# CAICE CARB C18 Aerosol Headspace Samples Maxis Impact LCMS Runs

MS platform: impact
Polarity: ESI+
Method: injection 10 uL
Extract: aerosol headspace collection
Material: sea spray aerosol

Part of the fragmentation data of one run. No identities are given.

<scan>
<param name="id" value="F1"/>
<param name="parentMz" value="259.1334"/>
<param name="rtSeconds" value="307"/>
<peak_mz>173.1085 98.9737 172.1003 171.0905 158.0848 157.0632 213.1396 146.0928 257.1721 216.1519 188.1033 144.0713 142.9521 174.1125 198.9920 137.0962 107.0859 183.0899 198.1176 176.0070 242.1390 146.1247 164.9168 117.0863 128.0455 145.0734 116.9874 131.9566 165.0879 176.0809 111.0862 144.0002 153.0020 186.1235 124.9900 133.1587</peak_mz>
<relInt>1.000 0.304 0.256 0.221 0.201 0.189 0.185 0.146 0.144 0.126 0.120 0.112 0.102 0.090 0.084 0.083 0.080 0.079 0.079 0.078 0.076 0.075 0.075 0.074 0.073 0.073 0.070 0.070 0.070 0.070 0.069 0.069 0.069 0.069 0.066 0.066</relInt>
</scan>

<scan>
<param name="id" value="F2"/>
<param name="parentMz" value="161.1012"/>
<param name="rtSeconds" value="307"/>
<peak_mz>132.0677 131.0630 146.0826 119.0581 145.0760 133.0734 103.0510 107.0481 123.0787 104.0442 98.9708 108.0535 130.0311 115.0659 159.0929 87.0734 120.9129 98.9867 123.0103 126.9631 156.0798 143.8523 147.1047 145.1048 101.9828 134.0091</peak_mz>
<relInt>1.000 0.307 0.256 0.223 0.213 0.193 0.081 0.078 0.078 0.074 0.072 0.071 0.071 0.069 0.068 0.061 0.059 0.058 0.058 0.056 0.054 0.052 0.052 0.049 0.043 0.038</relInt>
</scan>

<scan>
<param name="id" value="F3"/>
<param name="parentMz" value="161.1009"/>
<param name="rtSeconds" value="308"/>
<peak_mz>132.0680 131.0596 145.0758 119.0619 107.0511 146.0855 73.9421 142.0381 116.0556 130.0401 133.0003 137.0044 148.1290 122.1273 139.1214 133.0710 147.0900 106.0614 66.8852 102.0289 131.0853 115.0636 141.0161 146.0116 93.0458 134.1034 131.0238 156.9753 135.0192</peak_mz>
<relInt>1.000 0.476 0.301 0.236 0.159 0.111 0.096 0.091 0.085 0.082 0.080 0.076 0.074 0.071 0.071 0.067 0.065 0.064 0.062 0.062 0.061 0.058 0.058 0.058 0.056 0.047 0.046 0.040 0.039</relInt>
</scan>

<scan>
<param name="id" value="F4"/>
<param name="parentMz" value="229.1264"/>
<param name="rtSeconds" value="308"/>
<peak_mz>172.0990 186.1151 171.0950 204.1042 211.1218 196.0990 158.0930 197.1181 199.0922 160.0939 161.1234 145.0732 214.1139 130.0599 141.0869 157.0814 159.1906 111.0784 159.0988 96.0877 103.0418 195.0829 139.9742 135.1232 117.0553 186.9296 105.0786 137.0951 142.0807 162.0957 183.0869 197.0777 200.0918 203.0490 123.0817 174.0967</peak_mz>
<relInt>1.000 0.806 0.399 0.238 0.198 0.191 0.150 0.143 0.138 0.135 0.121 0.116 0.113 0.105 0.105 0.103 0.103 0.101 0.100 0.096 0.096 0.093 0.091 0.090 0.088 0.088 0.086 0.086 0.086 0.086 0.085 0.085 0.085 0.085 0.083 0.083</relInt>
</scan>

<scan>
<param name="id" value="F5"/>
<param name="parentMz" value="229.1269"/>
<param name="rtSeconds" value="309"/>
<peak_mz>171.0913 186.1139 211.1262 185.1060 172.0984 145.0781 173.1080 107.0796 203.1226 181.9472 181.0952 125.1277 168.9322 144.0875 226.9916 160.9163 98.9855 112.0796 113.8933 137.0970 149.1006 177.1271 97.8816 121.0024 124.0831 146.0773 227.1474 68.9271 92.9767 121.0963 201.1266 130.0471 144.0435 157.0743 200.0998 106.0716</peak_mz>
<relInt>1.000 0.495 0.464 0.370 0.346 0.224 0.224 0.216 0.208 0.174 0.164 0.161 0.154 0.151 0.151 0.143 0.141 0.141 0.138 0.138 0.138 0.138 0.135 0.135 0.135 0.135 0.135 0.133 0.133 0.133 0.133 0.130 0.130 0.130 0.130 0.128</relInt>
</scan>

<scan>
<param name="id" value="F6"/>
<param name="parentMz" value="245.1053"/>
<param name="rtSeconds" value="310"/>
<peak_mz>125.1010 169.1029 220.0836 145.0789 102.9679 129.0439 139.0486 119.0621 81.8719 161.0349 159.1140 169.0758 170.0818 183.0912 114.9995 125.9655 132.0798 229.1358 98.9716 187.1030 189.0593 131.9450 167.1087 131.0875 144.0517 149.9630 173.1087 168.9193 181.0497 109.0829 117.0108 157.0780 159.0625 164.1309 173.0707 243.1529</peak_mz>
<relInt>1.000 0.733 0.638 0.628 0.600 0.590 0.581 0.571 0.552 0.543 0.533 0.533 0.533 0.533 0.524 0.524 0.524 0.514 0.505 0.505 0.505 0.495 0.495 0.486 0.486 0.486 0.486 0.476 0.476 0.467 0.467 0.467 0.467 0.467 0.467 0.467</relInt>
</scan>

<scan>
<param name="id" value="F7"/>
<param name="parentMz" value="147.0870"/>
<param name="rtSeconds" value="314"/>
<peak_mz>132.0684 131.0612 119.0605 133.0708 92.0498</peak_mz>
<relInt>1.000 0.343 0.099 0.075 0.021</relInt>
</scan>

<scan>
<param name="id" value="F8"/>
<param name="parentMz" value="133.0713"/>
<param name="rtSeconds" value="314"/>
<peak_mz>92.0474 131.0606 104.0436 118.0522 91.0469 95.0496 123.9826 83.8652 120.0899 93.0446 91.9937 119.0483 106.0655 89.0835</peak_mz>
<relInt>1.000 0.227 0.200 0.194 0.163 0.130 0.112 0.110 0.110 0.108 0.104 0.097 0.090 0.084</relInt>
</scan>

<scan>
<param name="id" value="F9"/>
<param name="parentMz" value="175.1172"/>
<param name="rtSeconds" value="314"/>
<peak_mz>132.0682 131.0619 145.0772 133.0729 119.0577 159.0903 146.0838 147.0950 171.0325 109.9196 116.9842 173.1050 132.0320 115.9978 60.9187 118.8704 92.0511</peak_mz>
<relInt>1.000 0.288 0.205 0.127 0.069 0.053 0.052 0.038 0.030 0.029 0.027 0.024 0.023 0.023 0.021 0.021 0.020</relInt>
</scan>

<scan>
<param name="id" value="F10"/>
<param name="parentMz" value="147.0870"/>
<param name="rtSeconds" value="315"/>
<peak_mz>132.0686 131.0604 119.0601 133.0713 92.0482 104.0475</peak_mz>
<relInt>1.000 0.444 0.125 0.087 0.033 0.028</relInt>
</scan>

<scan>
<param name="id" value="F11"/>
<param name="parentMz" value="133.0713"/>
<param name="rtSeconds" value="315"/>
<peak_mz>133.0753 92.0492 118.0543 93.0589 107.0752 106.0655 102.0892 131.0583 91.0443 94.0440 100.0280 109.0996 104.0482</peak_mz>
<relInt>1.000 0.143 0.094 0.065 0.049 0.041 0.040 0.040 0.037 0.037 0.035 0.031 0.028</relInt>
</scan>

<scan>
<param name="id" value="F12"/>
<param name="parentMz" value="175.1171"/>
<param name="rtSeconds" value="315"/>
<peak_mz>132.0685 131.0596 133.0723 145.0763 119.0583 159.0931 146.0828 104.0503 157.0852 98.9885 159.1163 136.0705 173.1115</peak_mz>
<relInt>1.000 0.281 0.171 0.167 0.127 0.039 0.035 0.034 0.027 0.023 0.023 0.022 0.021</relInt>
</scan>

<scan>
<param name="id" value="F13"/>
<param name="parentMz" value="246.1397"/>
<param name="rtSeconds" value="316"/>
<peak_mz>120.0806 106.0639 186.1287 107.0688 123.0818 183.0891 196.0684 59.0074 123.1238 173.0199 195.1005 133.0711 189.0512 121.0827 109.1141 145.1070 146.0764 119.0569 164.0698 191.1267 244.1367 145.0198 167.0251 95.0844 149.0987 154.0145 185.1181 187.1176 105.0561 157.0874 228.1328 237.0844 118.0738 121.1009 142.0617 149.9041</peak_mz>
<relInt>1.000 0.379 0.181 0.124 0.117 0.088 0.087 0.084 0.081 0.081 0.077 0.073 0.073 0.071 0.070 0.070 0.070 0.069 0.069 0.067 0.067 0.066 0.066 0.065 0.065 0.065 0.065 0.065 0.063 0.063 0.063 0.063 0.062 0.062 0.062 0.062</relInt>
</scan>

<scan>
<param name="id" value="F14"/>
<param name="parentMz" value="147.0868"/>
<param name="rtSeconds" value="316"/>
<peak_mz>132.0682 131.0611 119.0606 133.0722 104.0478</peak_mz>
<relInt>1.000 0.521 0.151 0.108 0.036</relInt>
</scan>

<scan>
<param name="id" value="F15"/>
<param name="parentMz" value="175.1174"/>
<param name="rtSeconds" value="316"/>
<peak_mz>132.0677 131.0605 145.0767 133.0737 146.0810 159.0907 119.0625 173.0607 98.9757 160.0894 58.0474 136.0805 56.9676 140.0001</peak_mz>
<relInt>1.000 0.275 0.132 0.089 0.083 0.031 0.028 0.027 0.027 0.022 0.021 0.021 0.020 0.020</relInt>
</scan>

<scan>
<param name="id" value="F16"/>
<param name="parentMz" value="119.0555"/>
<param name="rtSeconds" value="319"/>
<peak_mz>115.0529 88.0055 92.0486 98.9608 107.0694 50.9778 102.0369 50.0716 98.9747 93.1167</peak_mz>
<relInt>1.000 0.982 0.964 0.855 0.855 0.782 0.709 0.673 0.491 0.364</relInt>
</scan>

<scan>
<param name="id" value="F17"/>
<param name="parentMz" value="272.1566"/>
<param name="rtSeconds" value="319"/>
<peak_mz>186.1287 160.1127 202.1229 230.1513 132.0806 172.1116 187.1277 228.1349 191.9741 184.1098 145.0865 215.1335 158.0959 123.0807 144.0781 199.7724 135.0832 132.9547 188.1376 214.1239 210.9048 134.1241 253.1156 154.1379 105.0708 165.0801 229.1457 194.0991 237.1211 110.0697 159.1040 199.0199 199.0760 156.0761 191.9992 193.1315</peak_mz>
<relInt>1.000 0.851 0.379 0.277 0.189 0.173 0.171 0.155 0.143 0.141 0.133 0.132 0.130 0.129 0.126 0.108 0.104 0.101 0.100 0.100 0.097 0.095 0.094 0.091 0.089 0.086 0.086 0.085 0.083 0.081 0.081 0.081 0.081 0.079 0.078 0.076</relInt>
</scan>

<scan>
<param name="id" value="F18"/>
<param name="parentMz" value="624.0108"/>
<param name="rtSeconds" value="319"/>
<peak_mz>622.0284 540.0084 477.9871 413.9687 558.0146 351.9533 455.9906 475.9926 331.9538 415.9705 393.9754 541.0021</peak_mz>
<relInt>1.000 0.112 0.086 0.052 0.049 0.037 0.033 0.032 0.029 0.027 0.027 0.025</relInt>
</scan>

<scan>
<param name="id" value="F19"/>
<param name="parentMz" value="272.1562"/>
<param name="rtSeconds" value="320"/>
<peak_mz>186.1288 160.1134 202.1254 230.1590 158.0954 161.1157 184.1129 187.1301 132.0816 231.1560 145.0905 133.0807 185.1227 197.1004 113.0639 188.1404 143.0851 123.0765 254.1653 131.0714 171.1032 132.9546 188.1122 109.1019 116.9422 168.9662 203.1655 229.9136 159.1019 178.9291 229.1394 172.1125 223.0842 174.1468 180.1068 194.0468</peak_mz>
<relInt>1.000 0.512 0.334 0.308 0.267 0.210 0.204 0.128 0.121 0.102 0.090 0.085 0.084 0.082 0.081 0.080 0.078 0.076 0.071 0.067 0.066 0.064 0.063 0.059 0.058 0.058 0.058 0.058 0.057 0.057 0.056 0.055 0.055 0.054 0.053 0.053</relInt>
</scan>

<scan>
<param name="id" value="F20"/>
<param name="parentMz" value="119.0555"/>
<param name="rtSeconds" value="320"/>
<peak_mz>92.0496 93.0555 103.0279 96.9906</peak_mz>
<relInt>1.000 0.327 0.327 0.177</relInt>
</scan>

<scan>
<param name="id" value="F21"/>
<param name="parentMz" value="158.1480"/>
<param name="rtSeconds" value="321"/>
<peak_mz>132.0696 145.0811 146.0834 145.1839 117.0497 143.0568 116.9787 117.0798 131.0617 117.9616 111.0715 122.1230 147.1120 104.0497 98.9713 119.0570 133.0761 137.0349 146.1151</peak_mz>
<relInt>1.000 0.255 0.128 0.125 0.112 0.107 0.103 0.103 0.103 0.096 0.092 0.092 0.087 0.083 0.078 0.078 0.074 0.074 0.074</relInt>
</scan>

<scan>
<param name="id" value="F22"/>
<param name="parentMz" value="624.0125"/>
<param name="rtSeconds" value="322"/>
<peak_mz>622.0280 540.0071 477.9933 558.0166 353.9489 455.9892 475.9930 415.9699 245.9344 331.9477 351.9518 289.9413 413.9792 393.9675</peak_mz>
<relInt>1.000 0.155 0.071 0.065 0.041 0.040 0.035 0.028 0.023 0.022 0.022 0.021 0.021 0.020</relInt>
</scan>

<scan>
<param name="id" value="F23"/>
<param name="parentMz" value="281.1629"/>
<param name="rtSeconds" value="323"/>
<peak_mz>171.0636 172.0678 203.1057 255.1509 216.9135 149.0996 223.0334 207.9722 123.0868 162.0334 171.0935 148.1121 135.0746 189.0791 115.9570 165.1338 249.1387 179.0512 152.9748 180.1012 208.1048 234.1175 261.1286 167.9903 177.1299 147.0805 152.1151 174.9068 163.0399 192.9152 279.1475 136.0726 159.1080 161.1032 191.9800 234.9276</peak_mz>
<relInt>1.000 0.197 0.155 0.129 0.096 0.093 0.087 0.081 0.080 0.078 0.078 0.077 0.075 0.075 0.074 0.074 0.074 0.072 0.071 0.071 0.071 0.071 0.071 0.069 0.069 0.068 0.068 0.068 0.067 0.065 0.065 0.064 0.064 0.064 0.064 0.064</relInt>
</scan>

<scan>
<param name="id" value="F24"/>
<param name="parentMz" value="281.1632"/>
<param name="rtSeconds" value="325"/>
<peak_mz>171.0636 173.0832 279.1449 208.0956 151.1210 147.1008 240.1532 163.0247 234.9307 177.1003 147.1178 109.0602 150.0448 163.0780 239.0942 180.0078 119.0981 137.0254 192.1315 217.9046 279.0386 67.0935 93.0112 109.0000 138.0936 195.1173 200.0986 157.0177 170.9883 199.8933 224.1071 265.1013 107.0838 172.0621 130.1353 137.9137</peak_mz>
<relInt>1.000 0.153 0.136 0.123 0.121 0.119 0.119 0.117 0.108 0.106 0.104 0.102 0.102 0.100 0.100 0.098 0.097 0.097 0.095 0.095 0.093 0.091 0.091 0.091 0.091 0.091 0.091 0.089 0.089 0.089 0.089 0.089 0.087 0.087 0.085 0.085</relInt>
</scan>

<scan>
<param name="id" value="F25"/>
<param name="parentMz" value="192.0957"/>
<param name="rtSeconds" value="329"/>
<peak_mz>150.0916 149.0845 134.0592 108.0805 107.0713 106.0653 135.0702 132.0798 99.0400 148.0733 122.1053 105.0601 130.0740 132.9597 176.1035 114.9492 151.0996 157.0137 121.0928 90.0149 120.0331 97.0041 159.0400 109.0914 111.0085 164.1131 57.9535 98.9766 100.9890 136.0494 160.0875 162.0738 54.0224 71.8822 97.0903 119.0590</peak_mz>
<relInt>1.000 0.769 0.571 0.366 0.281 0.181 0.175 0.117 0.115 0.114 0.110 0.108 0.108 0.108 0.104 0.095 0.088 0.082 0.081 0.078 0.078 0.077 0.075 0.074 0.074 0.074 0.072 0.072 0.072 0.072 0.072 0.072 0.071 0.071 0.071 0.071</relInt>
</scan>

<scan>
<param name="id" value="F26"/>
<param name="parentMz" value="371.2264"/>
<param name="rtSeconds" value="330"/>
<peak_mz>329.1967 247.9285 199.0787 121.1009 98.9719 123.0873 196.0210 312.9603 287.1217 145.0950 200.9997 208.1758 259.1624 282.1096 119.0626 120.0832 191.1102 209.0260 211.0578 232.9565 293.1182 299.1052 352.1632 98.9865 228.0084 243.9833 197.0553 206.9585 208.0955 310.1488 77.8890 253.0807 257.1622 264.1256 300.1275 263.0892</peak_mz>
<relInt>1.000 0.745 0.693 0.553 0.500 0.500 0.482 0.482 0.473 0.456 0.456 0.456 0.456 0.456 0.447 0.447 0.447 0.447 0.447 0.447 0.447 0.447 0.447 0.439 0.439 0.439 0.430 0.430 0.430 0.430 0.421 0.421 0.421 0.421 0.421 0.412</relInt>
</scan>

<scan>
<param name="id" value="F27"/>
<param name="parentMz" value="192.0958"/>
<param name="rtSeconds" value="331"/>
<peak_mz>150.0911 134.0595 149.0849 106.0632 107.0726 108.0798 174.0918 132.0786 151.0945 132.9556 159.1022 134.1069 177.0742 120.0814 140.0612 144.0835 149.0282 152.0881 121.1228 133.0884 165.0749 137.8203 149.9669 87.0622 142.9552 151.9728 167.0533 93.0515 133.9679 176.0885 140.9593 116.0576 182.0116 109.0812 123.9384</peak_mz>
<relInt>1.000 0.982 0.541 0.488 0.460 0.447 0.238 0.197 0.163 0.155 0.130 0.128 0.128 0.118 0.114 0.112 0.112 0.110 0.108 0.108 0.108 0.106 0.106 0.104 0.104 0.104 0.104 0.102 0.102 0.100 0.098 0.096 0.096 0.094 0.091</relInt>
</scan>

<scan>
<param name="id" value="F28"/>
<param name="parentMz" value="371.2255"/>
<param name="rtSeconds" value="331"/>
<peak_mz>147.0904 141.1117 329.1915 133.0736 330.2064 70.0544 107.0817 158.0084 131.0056 237.0230 305.1332 123.1226 179.0085 115.0529 245.1246 125.0921 308.0825 261.9582 352.9062 202.0781 247.2276 353.3621 142.1209 232.1438 233.9562 313.1432 109.9091 173.1114 182.0814 233.1599 239.0972 247.9410 269.9619 285.9872 190.0943</peak_mz>
<relInt>1.000 0.898 0.898 0.653 0.422 0.415 0.415 0.408 0.401 0.401 0.395 0.374 0.374 0.367 0.367 0.361 0.361 0.354 0.354 0.347 0.347 0.347 0.340 0.340 0.340 0.340 0.333 0.333 0.333 0.333 0.333 0.333 0.333 0.333 0.327</relInt>
</scan>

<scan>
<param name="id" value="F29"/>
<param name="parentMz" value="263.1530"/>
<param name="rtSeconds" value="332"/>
<peak_mz>205.1194 98.9742 113.9614 159.1455 177.0533 107.0839 142.0311 139.0231 167.0073 123.1256 249.1326 261.1481 145.0713 172.0875 240.0979 111.0086 148.1247 196.1772 227.1597 105.0644 179.0141 205.1658 229.2325 131.9507 198.8938 236.1211 133.0967 151.0820 207.1473 163.9707 231.0939 188.1229 190.9867 232.0108 176.0677 178.9689</peak_mz>
<relInt>1.000 0.680 0.408 0.367 0.367 0.361 0.361 0.354 0.354 0.347 0.347 0.347 0.340 0.340 0.340 0.333 0.333 0.333 0.333 0.327 0.327 0.327 0.327 0.320 0.320 0.320 0.313 0.313 0.313 0.306 0.306 0.299 0.299 0.299 0.293 0.293</relInt>
</scan>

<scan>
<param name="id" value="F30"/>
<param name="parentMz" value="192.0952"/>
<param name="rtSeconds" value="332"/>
<peak_mz>150.0909 134.0610 149.0836 108.0792 106.0648 107.0744 153.0241 132.9567 174.0953 181.0753 151.9780 133.0735 140.9524 151.0929 113.0546 136.0551 128.0727 74.8961 123.0853 151.0433 135.0728 178.9982 145.0737 161.9021 179.1019 149.0552 153.0487 170.0250 147.0806 156.9929 157.0128 173.1100 117.0626 118.0566 150.9183 132.0816</peak_mz>
<relInt>1.000 0.852 0.643 0.272 0.229 0.212 0.174 0.166 0.155 0.155 0.147 0.125 0.109 0.107 0.103 0.103 0.098 0.093 0.092 0.092 0.090 0.090 0.088 0.088 0.085 0.084 0.084 0.082 0.081 0.081 0.081 0.081 0.079 0.079 0.079 0.077</relInt>
</scan>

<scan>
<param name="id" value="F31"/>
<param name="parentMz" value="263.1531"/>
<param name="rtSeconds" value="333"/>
<peak_mz>167.0328 205.1298 123.0819 229.1600 261.1492 187.1394 203.1094 120.0397 143.0828 132.9635 168.0933 180.0211 173.1193 235.1318 128.8996 207.0755 209.0263 151.0183 170.9590 173.0984 190.9755 197.0437 226.1237 135.1208 173.0434 151.0574 179.9731 239.0542 199.0788 215.0139 217.1263 207.0984 109.9800 158.9071 158.9247 170.1026</peak_mz>
<relInt>1.000 0.957 0.947 0.883 0.702 0.660 0.660 0.617 0.617 0.606 0.606 0.585 0.575 0.575 0.564 0.553 0.553 0.543 0.543 0.543 0.532 0.521 0.521 0.511 0.511 0.500 0.500 0.500 0.489 0.489 0.489 0.479 0.468 0.468 0.468 0.468</relInt>
</scan>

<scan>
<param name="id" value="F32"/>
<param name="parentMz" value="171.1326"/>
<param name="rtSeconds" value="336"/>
<peak_mz>128.0616 132.0685 155.0576 131.0628 129.0667 127.0525 141.0683 157.0801 113.9570 115.0518 158.0816 112.9593 144.0764 156.0670 102.0530 138.0211 143.0042 99.0419 128.8725 105.0744 114.9484 118.0370 91.0519 101.0589 131.0816 162.0662 123.0807 56.8970 111.9512 116.9334 98.9746 107.0364 116.1155 145.0672 129.1006 137.0882</peak_mz>
<relInt>1.000 0.346 0.337 0.329 0.212 0.189 0.165 0.150 0.144 0.128 0.126 0.119 0.109 0.109 0.107 0.107 0.107 0.099 0.099 0.097 0.097 0.097 0.095 0.095 0.095 0.095 0.093 0.091 0.091 0.091 0.089 0.089 0.089 0.089 0.086 0.086</relInt>
</scan>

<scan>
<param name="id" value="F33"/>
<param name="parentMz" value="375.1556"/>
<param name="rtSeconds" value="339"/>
<peak_mz>183.0715 219.0920 189.0472 145.0166 207.0526 237.1033 201.0821 333.1545 202.0877 290.1379 307.1275 289.1321 315.1408 251.8927 163.0254 120.0854 271.1229 277.1317 146.0476 100.9930 181.0578 280.9585 116.9872 184.0699 316.1522 164.0182 205.0146 175.1241 220.1265 133.0767 146.0885 150.1057 192.9151 134.0925 186.9925 97.0610</peak_mz>
<relInt>1.000 0.724 0.431 0.411 0.402 0.354 0.324 0.322 0.288 0.187 0.171 0.167 0.160 0.158 0.155 0.146 0.144 0.144 0.137 0.135 0.135 0.135 0.130 0.128 0.128 0.126 0.126 0.123 0.123 0.116 0.116 0.116 0.116 0.114 0.114 0.112</relInt>
</scan>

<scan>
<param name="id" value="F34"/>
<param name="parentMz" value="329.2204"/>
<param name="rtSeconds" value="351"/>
<peak_mz>163.1130 141.1207 192.0988 120.0879 117.8364 268.9147 243.0251 267.1696 119.0568 137.1071 237.1308 212.0388 233.0785 253.0972 98.9815 241.1346 298.1437 117.9639 309.1627 198.9810 232.1050 104.9911 121.9518 227.8826 251.0103 263.9130 149.0286 169.0852 172.7849 229.0263 112.0925 155.0605 202.0871 236.1305 242.1238 257.1469</peak_mz>
<relInt>1.000 0.836 0.836 0.808 0.795 0.768 0.754 0.754 0.740 0.713 0.713 0.699 0.699 0.699 0.685 0.685 0.685 0.671 0.671 0.658 0.658 0.644 0.644 0.644 0.644 0.644 0.630 0.630 0.630 0.630 0.603 0.603 0.603 0.603 0.603 0.603</relInt>
</scan>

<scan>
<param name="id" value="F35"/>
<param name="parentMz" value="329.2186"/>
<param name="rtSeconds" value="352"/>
<peak_mz>149.1005 96.9338 139.1216 98.1200 130.0447 159.0803 153.0241 178.1027 111.0827 267.1466 165.0945 164.0649 229.1573 229.1061 190.0151 203.1087 241.0047 265.0705 115.0147 161.0680 249.1295 166.9996 235.1748 118.0674 199.9976 270.1354 196.1048 216.9870 213.0040 233.0834 273.1008 168.9868 187.0063 201.1635 243.0899 247.1845</peak_mz>
<relInt>1.000 0.798 0.726 0.714 0.703 0.703 0.691 0.691 0.667 0.667 0.655 0.643 0.643 0.631 0.619 0.619 0.619 0.619 0.607 0.607 0.607 0.583 0.583 0.572 0.572 0.572 0.560 0.548 0.536 0.536 0.536 0.524 0.524 0.524 0.524 0.524</relInt>
</scan>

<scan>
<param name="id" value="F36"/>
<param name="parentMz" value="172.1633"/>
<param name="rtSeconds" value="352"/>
<peak_mz>132.0684 131.0597 145.0782 146.0878 119.0597 133.0760 89.9377 87.0289 131.0937 134.9454 161.0965 159.0909 105.0746 105.0481 155.1569 167.0638 119.0765 134.0713 104.0517 147.0927 170.1002 157.0701 131.1196 158.0785 170.1339</peak_mz>
<relInt>1.000 0.366 0.142 0.089 0.076 0.064 0.051 0.050 0.050 0.048 0.047 0.042 0.041 0.039 0.038 0.038 0.037 0.037 0.036 0.035 0.034 0.033 0.032 0.032 0.032</relInt>
</scan>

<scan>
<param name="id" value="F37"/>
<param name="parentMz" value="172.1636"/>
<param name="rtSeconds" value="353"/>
<peak_mz>132.0678 131.0588 145.0756 104.0453 119.0619 146.0844 102.0901 95.0592 111.9976 137.8250 116.1035 103.0295 107.1290 133.0736 46.0329 134.0596 89.9433 159.0849 160.1001 118.0593 92.0509 118.0802 129.0622 147.0756 158.0841 51.9064 111.9260 157.0782</peak_mz>
<relInt>1.000 0.409 0.136 0.070 0.064 0.058 0.049 0.045 0.044 0.044 0.043 0.041 0.040 0.040 0.038 0.038 0.037 0.036 0.035 0.035 0.034 0.034 0.033 0.033 0.033 0.032 0.032 0.032</relInt>
</scan>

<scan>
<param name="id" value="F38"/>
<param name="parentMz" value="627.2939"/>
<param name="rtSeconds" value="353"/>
<peak_mz>333.1368 369.1575 351.1502 295.0829 313.0966 352.1511 277.0717 334.1357 370.1610 624.0116 271.1326 239.0228 326.1754 307.1584 221.0191 277.1178 321.1345 528.2963 458.1937 295.0436 303.1311 326.6545 329.0848 159.0927 310.0543 160.1152 290.1671 452.0551 568.5631 126.9943 358.1293 415.0060 151.0305 248.0005 255.1158 261.1510</peak_mz>
<relInt>1.000 0.763 0.684 0.547 0.429 0.404 0.284 0.252 0.246 0.244 0.231 0.229 0.179 0.160 0.158 0.156 0.156 0.145 0.141 0.137 0.137 0.130 0.130 0.124 0.124 0.122 0.122 0.120 0.120 0.117 0.117 0.117 0.115 0.113 0.113 0.111</relInt>
</scan>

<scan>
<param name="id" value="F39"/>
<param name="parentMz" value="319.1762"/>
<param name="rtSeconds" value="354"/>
<peak_mz>261.1490 317.1725 203.1072 199.1473 259.0652 277.0739 262.1545 301.1827 261.1177 123.1205 124.1154 216.0826 240.0176 256.9328 253.0831 289.1810 141.0892 190.9384 261.0486 239.0244 107.9622 135.1186 215.1098 223.0660 176.9711 172.1395 207.1471 243.0432 213.1431 155.9778 210.1431 284.0972 206.1495 221.0244 237.0917 241.1037</peak_mz>
<relInt>1.000 0.279 0.221 0.185 0.177 0.177 0.170 0.151 0.145 0.134 0.132 0.123 0.123 0.123 0.121 0.121 0.115 0.115 0.115 0.113 0.111 0.111 0.111 0.111 0.108 0.106 0.104 0.104 0.102 0.100 0.100 0.098 0.096 0.096 0.096 0.096</relInt>
</scan>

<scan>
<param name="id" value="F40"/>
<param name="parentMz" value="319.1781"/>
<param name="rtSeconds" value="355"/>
<peak_mz>261.1446 203.1043 133.0829 317.1744 123.0840 185.0372 275.1064 190.1302 163.9987 95.0457 139.0301 205.0974 217.2008 257.0222 201.1156 105.0705 222.9712 139.0699 200.1466 127.0079 187.0471 204.1047 277.1817 303.1533 123.0080 129.0759 156.8919 209.1039 122.0593 181.0660 125.0989 175.1190 242.9349 300.1003 98.9688 120.0812</peak_mz>
<relInt>1.000 0.749 0.378 0.320 0.255 0.251 0.239 0.235 0.232 0.224 0.224 0.224 0.220 0.220 0.216 0.208 0.208 0.205 0.205 0.201 0.197 0.197 0.197 0.197 0.193 0.193 0.193 0.189 0.185 0.185 0.181 0.181 0.178 0.178 0.174 0.174</relInt>
</scan>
